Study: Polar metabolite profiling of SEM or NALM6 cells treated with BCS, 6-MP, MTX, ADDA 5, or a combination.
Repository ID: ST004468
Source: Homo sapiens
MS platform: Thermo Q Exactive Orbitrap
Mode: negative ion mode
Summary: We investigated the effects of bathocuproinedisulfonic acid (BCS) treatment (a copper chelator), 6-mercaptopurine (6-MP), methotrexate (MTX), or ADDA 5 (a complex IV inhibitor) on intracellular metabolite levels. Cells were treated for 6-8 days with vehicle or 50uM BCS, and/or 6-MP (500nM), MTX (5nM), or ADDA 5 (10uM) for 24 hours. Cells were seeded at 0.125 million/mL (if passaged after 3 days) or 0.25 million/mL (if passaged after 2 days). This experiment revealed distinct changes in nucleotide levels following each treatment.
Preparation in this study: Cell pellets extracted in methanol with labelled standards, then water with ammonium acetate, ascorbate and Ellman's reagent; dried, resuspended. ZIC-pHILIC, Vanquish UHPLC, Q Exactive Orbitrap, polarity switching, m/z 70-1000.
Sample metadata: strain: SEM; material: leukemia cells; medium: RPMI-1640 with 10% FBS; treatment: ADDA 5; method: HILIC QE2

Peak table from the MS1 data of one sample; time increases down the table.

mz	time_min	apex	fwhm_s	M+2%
242.080	8.71	8.9e5	11	-
234.062	8.71	7.3e5	12	-
319.048	8.71	4.5e5	19	-
123.063	8.71	3.4e5	12	-
395.064	8.71	3.0e5	5	-
213.982	8.71	2.5e5	28	-
325.041	8.71	1.8e5	6	-
183.031	8.71	1.7e5	10	-
529.142	8.71	1.7e5	15	-
187.073	8.71	1.4e5	7	-
364.057	8.73	1.7e6	12	-
305.051	8.73	1.2e6	14	-
375.085	8.73	6.2e5	9	-
292.074	8.73	2.3e5	19	-
562.954	8.73	2.2e5	19	-
374.089	8.73	1.6e5	9	-
439.148	8.74	6.9e5	12	-
380.064	8.74	2.7e5	22	-
211.002	8.74	2.6e5	12	-
165.031	8.74	2.4e5	6	-
333.046	8.74	2.3e5	29	-
137.026	8.74	2.2e5	24	-
448.122	8.74	2.1e5	10	-
222.999	8.74	1.9e5	10	-
303.083	8.74	1.6e5	16	-
130.052	8.76	1.8e6	13	-
308.067	8.76	7.4e5	16	-
215.057	8.76	6.9e5	13	-
179.021	8.76	5.1e5	16	-
391.088	8.76	4.3e5	12	-
294.083	8.76	3.5e5	15	-
237.062	8.76	2.8e5	16	-
307.031	8.76	2.7e5	9	-
578.949	8.76	2.2e5	18	-
396.970	8.76	1.5e5	12	-
127.041	8.76	1.4e5	15	-
397.110	8.76	1.3e5	6	-
376.089	8.78	1.3e5	12	-
125.026	8.79	1.2e6	19	-
75.009	8.79	1.1e6	26	-
353.070	8.79	6.4e5	10	-
256.096	8.79	5.3e5	10	-
143.036	8.79	5.1e5	18	-
422.143	8.79	3.6e5	7	-
352.057	8.79	3.4e5	16	-
173.046	8.79	2.5e5	15	-
295.067	8.79	2.4e5	15	-
368.088	8.79	1.9e5	10	-
349.998	8.79	1.5e5	15	-
345.067	8.79	1.4e5	7	-
294.069	8.79	1.3e5	10	-
327.029	8.79	1.3e5	9	-
318.096	8.81	4.9e5	10	-
94.981	8.81	2.1e6	12	-
311.062	8.81	1.5e6	11	-
171.007	8.81	1.1e6	12	-
353.053	8.81	1.0e6	19	-
369.085	8.81	8.6e5	10	-
233.067	8.81	7.2e5	12	-
155.036	8.81	6.6e5	19	-
280.028	8.81	4.7e5	15	-
187.023	8.81	4.7e5	10	-
197.023	8.81	4.0e5	13	-
284.041	8.81	3.9e5	13	-
357.067	8.81	3.6e5	11	-
373.044	8.81	3.4e5	10	-
139.986	8.81	2.7e5	15	-
251.077	8.81	2.6e5	14	-
407.083	8.81	2.2e5	15	-
451.090	8.81	1.7e5	15	-
317.049	8.81	1.6e5	14	-
171.140	8.81	1.5e5	21	-
402.117	8.81	1.5e5	15	-
451.022	8.81	1.5e5	6	-
351.055	8.81	1.3e5	10	-
393.001	8.81	1.3e5	18	-
138.987	8.83	1.2e6	6	-
152.990	8.83	1.2e6	9	-
229.987	8.83	8.3e5	3	-
260.993	8.83	7.2e5	4	-
276.987	8.83	6.4e5	3	-
363.038	8.83	5.0e5	3	-
364.991	8.83	4.7e5	3	-
155.002	8.83	4.3e5	10	-
382.080	8.83	4.2e5	15	-
469.100	8.83	3.7e5	13	-
166.055	8.83	3.1e5	24	-
110.992	8.83	3.0e5	6	-
191.037	8.83	2.9e5	13	-
122.992	8.83	2.8e5	19	-
355.034	8.83	2.7e5	9	-
155.994	8.83	2.7e5	25	-
162.042	8.83	2.6e5	25	-
181.992	8.83	2.4e5	12	-
331.088	8.83	2.3e5	9	-
586.993	8.83	2.2e5	4	-
241.083	8.83	2.0e5	10	-
664.118	8.83	1.7e5	13	-
210.034	8.83	1.7e5	7	-
465.105	8.83	1.6e5	13	-
362.042	8.83	1.6e5	4	-
361.100	8.83	1.5e5	12	-
275.979	8.83	1.5e5	7	-
354.074	8.83	1.5e5	7	-
468.104	8.83	1.4e5	6	-
170.047	8.83	1.4e5	16	-
252.034	8.85	2.3e5	15	-
165.035	8.86	9.9e5	10	-
336.063	8.86	5.2e5	18	-
287.041	8.86	4.8e5	19	-
199.171	8.86	2.2e5	22	-
312.065	8.86	2.1e5	12	-
167.005	8.86	1.7e5	24	-
229.083	8.86	1.6e5	11	-
152.037	8.86	1.3e5	24	-
291.072	8.88	1.4e6	25	-
377.053	8.88	5.9e5	10	-
154.063	8.88	4.5e5	22	-
92.047	8.88	3.3e5	10	-
193.036	8.88	2.8e5	15	-
159.031	8.88	2.5e5	12	-
155.000	8.88	2.1e5	7	-
269.014	8.88	1.7e5	14	-
426.080	8.88	1.7e5	12	-
293.069	8.88	1.5e5	22	-
124.042	8.88	1.3e5	13	-
334.078	8.90	2.1e6	16	-
382.067	8.90	3.8e5	12	-
384.067	8.90	1.7e5	16	-
439.090	8.91	1.7e6	9	5
247.046	8.91	1.3e6	14	-
163.075	8.91	5.7e5	23	-
438.094	8.91	4.1e5	9	-
123.010	8.91	3.7e5	19	-
274.057	8.91	3.0e5	23	-
172.026	8.91	2.4e5	24	-
381.084	8.91	2.3e5	11	-
378.067	8.91	2.1e5	13	-
136.042	8.91	1.9e5	24	-
246.062	8.91	1.8e5	19	-
221.055	8.91	1.6e5	11	-
229.047	8.91	1.5e5	9	-
184.026	8.91	1.4e5	13	-
168.013	8.93	1.9e6	13	-
383.064	8.93	1.3e6	17	-
133.042	8.93	1.2e6	13	-
563.949	8.93	8.0e5	21	-
428.095	8.93	6.5e5	19	-
139.053	8.93	5.7e5	28	-
419.064	8.93	5.0e5	9	-
229.036	8.93	3.3e5	12	-
255.992	8.93	2.9e5	13	-
401.057	8.93	2.7e5	14	-
335.081	8.93	2.6e5	17	-
364.069	8.93	2.2e5	15	-
367.069	8.93	2.0e5	11	-
212.003	8.93	2.0e5	9	-
115.078	8.93	1.8e5	13	-
356.110	8.93	1.8e5	21	-
274.972	8.93	1.6e5	18	-
137.008	8.93	1.6e5	9	-
377.084	8.93	1.6e5	19	-
376.057	8.93	1.5e5	11	-
124.018	8.93	1.4e5	12	-
279.036	8.93	1.3e5	6	-
335.062	8.96	1.6e6	12	-
169.063	8.96	1.5e6	18	-
271.057	8.96	7.8e5	15	-
321.080	8.96	4.8e5	16	-
168.055	8.96	4.6e5	15	-
387.105	8.96	1.7e5	12	-
226.013	8.96	1.6e5	6	-
409.079	8.96	1.5e5	10	-
185.113	8.96	1.4e5	21	-
325.998	8.98	1.8e5	18	-
687.094	8.98	1.3e5	9	-
137.037	8.98	6.1e5	15	-
320.965	8.98	2.7e5	17	-
377.073	8.98	2.7e5	13	-
564.952	8.98	2.6e5	19	-
167.000	8.98	1.9e5	13	-
118.016	8.98	1.8e5	25	-
429.099	8.98	1.5e5	15	-
565.945	8.98	1.4e5	16	-
293.039	8.98	1.3e5	12	-
675.124	8.98	1.3e5	10	-
156.031	8.98	1.3e5	7	-
212.076	9.01	9.1e5	34	-
138.987	9.01	8.3e5	7	-
346.056	9.01	8.3e5	10	-
157.124	9.01	3.8e5	26	-
168.044	9.01	3.6e5	10	-
465.070	9.01	3.3e5	10	-
91.022	9.01	3.3e5	25	-
155.001	9.01	2.5e5	12	-
454.056	9.01	2.4e5	21	-
445.043	9.01	1.8e5	7	-
164.058	9.01	1.7e5	13	-
289.068	9.01	1.3e5	15	-
281.470	9.01	1.3e5	12	-
389.083	9.01	1.2e5	24	-
391.033	9.03	9.7e5	10	-
149.037	9.03	9.2e5	13	-
102.020	9.03	5.2e5	23	-
409.043	9.03	4.9e5	9	-
383.986	9.03	4.5e5	11	-
246.034	9.03	3.3e5	14	-
121.031	9.03	3.2e5	26	-
219.176	9.03	2.9e5	24	-
110.026	9.03	2.8e5	25	-
379.033	9.03	2.7e5	9	-
408.059	9.03	2.6e5	9	-
143.109	9.03	2.4e5	25	-
345.027	9.03	2.2e5	10	-
381.048	9.03	2.0e5	12	-
106.997	9.03	1.9e5	23	-
247.093	9.03	1.4e5	8	-
95.980	9.03	1.3e5	24	-
426.937	9.05	8.4e5	3	-
363.038	9.05	6.8e5	6	-
260.993	9.05	5.2e5	3	-
276.987	9.05	4.7e5	3	-
229.987	9.05	4.7e5	3	-
364.991	9.05	4.0e5	3	-
586.993	9.05	2.2e5	4	-
362.041	9.05	1.6e5	10	-
332.062	9.05	1.6e5	3	-
362.993	9.05	1.5e5	4	-
408.047	9.05	1.3e5	9	-
662.103	9.06	1.9e6	10	-
121.042	9.06	4.8e5	18	-
123.058	9.06	4.0e5	10	-
348.062	9.06	3.4e5	7	-
135.058	9.06	3.0e5	25	-
218.031	9.06	2.8e5	28	-
131.000	9.06	2.4e5	13	-
144.031	9.06	2.3e5	15	-
333.027	9.06	2.3e5	9	-
188.021	9.06	2.1e5	6	-
98.025	9.06	2.1e5	26	-
81.046	9.06	1.9e5	21	-
407.063	9.06	1.7e5	12	-
242.176	9.06	1.7e5	26	-
116.984	9.06	1.6e5	15	-
854.134	9.06	1.5e5	6	-
540.053	9.07	1.5e6	9	5
349.058	9.07	1.2e6	7	-
449.074	9.08	6.0e5	5	-
171.031	9.08	5.3e5	10	-
317.032	9.08	5.1e5	5	-
347.043	9.08	4.0e5	6	-
363.056	9.08	3.5e5	13	-
193.024	9.08	3.5e5	10	-
153.020	9.08	2.8e5	26	-
109.042	9.08	2.7e5	26	-
429.048	9.08	2.6e5	6	-
421.062	9.08	2.6e5	6	-
165.021	9.08	2.4e5	15	-
280.067	9.08	2.4e5	26	-
390.049	9.08	2.3e5	10	-
390.037	9.08	2.3e5	10	-
278.998	9.08	1.4e5	6	-
232.046	9.08	1.3e5	9	-
374.042	9.10	1.9e6	34	-
361.022	9.10	2.0e5	7	-
151.052	9.10	1.7e6	16	-
387.037	9.10	9.4e5	6	44
217.036	9.10	8.1e5	7	-
203.020	9.10	7.5e5	18	-
344.045	9.10	6.9e5	16	-
88.988	9.10	5.8e5	19	-
201.022	9.10	5.5e5	6	-
303.465	9.10	4.1e5	16	-
608.941	9.10	3.4e5	17	-
479.085	9.10	2.3e5	6	-
309.915	9.10	2.3e5	7	-
386.042	9.10	2.2e5	6	-
456.025	9.10	1.9e5	9	-
290.088	9.10	1.9e5	9	-
406.099	9.10	1.9e5	4	-
403.100	9.10	1.8e5	35	-
226.019	9.10	1.8e5	7	-
448.077	9.10	1.8e5	7	-
522.088	9.10	1.8e5	9	-
447.077	9.10	1.6e5	9	-
327.034	9.10	1.5e5	6	-
278.060	9.10	1.5e5	4	-
539.127	9.10	1.4e5	13	-
303.053	9.10	1.3e5	7	-
199.036	9.13	1.0e6	9	-
300.039	9.13	9.4e5	12	-
369.056	9.13	4.2e5	12	-
405.067	9.13	3.0e5	11	-
375.057	9.13	2.4e5	16	-
341.072	9.13	2.2e5	8	-
619.097	9.13	1.7e5	7	-
607.939	9.15	1.7e6	15	-
127.053	9.15	1.6e6	13	-
86.000	9.15	1.3e6	6	-
233.030	9.15	6.1e5	4	-
379.051	9.15	5.9e5	9	-
567.030	9.15	2.9e5	4	-
609.935	9.15	2.4e5	16	-
376.006	9.15	2.4e5	18	-
217.047	9.18	1.9e6	13	-
351.072	9.18	8.9e5	7	-
374.052	9.18	6.0e5	8	-
266.088	9.18	3.1e5	10	-
417.064	9.18	2.5e5	4	-
369.003	9.20	6.2e5	12	-
361.047	9.20	5.6e5	23	-
230.067	9.20	5.4e5	4	-
393.078	9.20	3.9e5	9	-
322.022	9.20	3.8e5	7	-
350.049	9.20	3.3e5	4	-
362.052	9.20	3.1e5	4	-
333.036	9.20	2.9e5	4	-
170.010	9.23	1.3e6	16	-
229.977	9.23	1.3e6	10	-
353.993	9.23	1.2e6	12	2
175.315	9.23	1.1e6	7	-
73.029	9.23	8.7e5	18	-
131.036	9.25	1.5e6	22	-
231.062	9.25	1.2e6	13	-
88.012	9.25	1.2e6	16	-
407.012	9.25	5.4e5	4	-
365.036	9.25	4.5e5	7	-
535.076	9.25	4.5e5	7	-
375.003	9.27	1.3e6	18	-
117.009	9.27	1.2e6	20	-
174.780	9.27	8.2e5	10	-
234.992	9.27	8.2e5	15	-
72.993	9.27	6.8e5	25	-
339.057	9.27	6.5e5	27	-
130.024	9.27	6.1e5	7	-
310.078	9.27	5.7e5	4	-
317.052	9.27	3.7e5	4	-
362.050	9.27	3.5e5	4	-
406.009	9.30	1.8e6	29	-
397.110	9.30	3.6e5	15	-
417.078	9.30	3.2e5	4	-
131.047	9.32	1.0e6	15	-
276.987	9.32	4.6e5	4	-
361.100	9.32	3.1e5	9	-
550.060	9.34	1.4e5	20	-
112.989	9.35	1.3e6	23	-
253.002	9.35	9.5e5	18	-
389.013	9.35	5.8e5	23	-
115.038	9.35	5.2e5	15	-
379.088	9.35	4.5e5	13	-
472.056	9.35	4.2e5	9	-
375.014	9.35	3.8e5	4	-
453.088	9.35	3.4e5	4	-
450.089	9.35	3.2e5	9	-
423.079	9.37	1.5e5	18	-
549.058	9.37	8.1e5	18	-
242.067	9.37	5.5e5	4	-
245.039	9.37	5.4e5	6	-
114.973	9.37	5.2e5	9	-
437.020	9.37	3.8e5	13	-
515.116	9.37	3.7e5	13	-
432.061	9.37	3.6e5	12	-
275.013	9.37	2.9e5	4	-
337.991	9.37	2.8e5	4	-
262.018	9.37	2.8e5	4	-
571.055	9.39	1.4e5	23	-
348.057	9.40	5.5e5	9	-
443.132	9.40	4.0e5	4	-
248.049	9.40	3.2e5	4	-
459.088	9.40	2.9e5	9	-
308.981	9.40	2.9e5	4	-
303.085	9.40	2.8e5	4	-
490.085	9.40	2.7e5	7	-
341.111	9.40	2.4e5	4	-
409.099	9.42	1.3e6	35	-
155.000	9.42	6.7e5	19	-
393.013	9.42	4.2e5	21	-
222.044	9.42	3.8e5	6	-
263.041	9.42	3.7e5	12	-
465.089	9.42	2.8e5	4	-
535.027	9.42	2.8e5	28	-
390.998	9.42	2.6e5	4	-
447.060	9.42	2.5e5	6	-
254.991	9.45	6.8e5	7	-
359.059	9.45	5.9e5	3	-
229.047	9.45	5.0e5	5	-
146.019	9.45	4.7e5	34	-
153.020	9.45	4.1e5	12	-
235.045	9.45	2.8e5	4	-
288.052	9.45	2.4e5	4	-
503.079	9.46	1.4e5	16	-
135.058	9.47	1.2e6	13	-
255.062	9.47	1.2e6	9	-
337.089	9.47	1.1e6	15	-
345.058	9.47	9.4e5	14	-
291.072	9.47	8.9e5	6	-
461.074	9.47	8.0e5	8	-
169.015	9.47	7.0e5	25	-
153.068	9.47	4.5e5	9	-
231.051	9.47	4.4e5	9	-
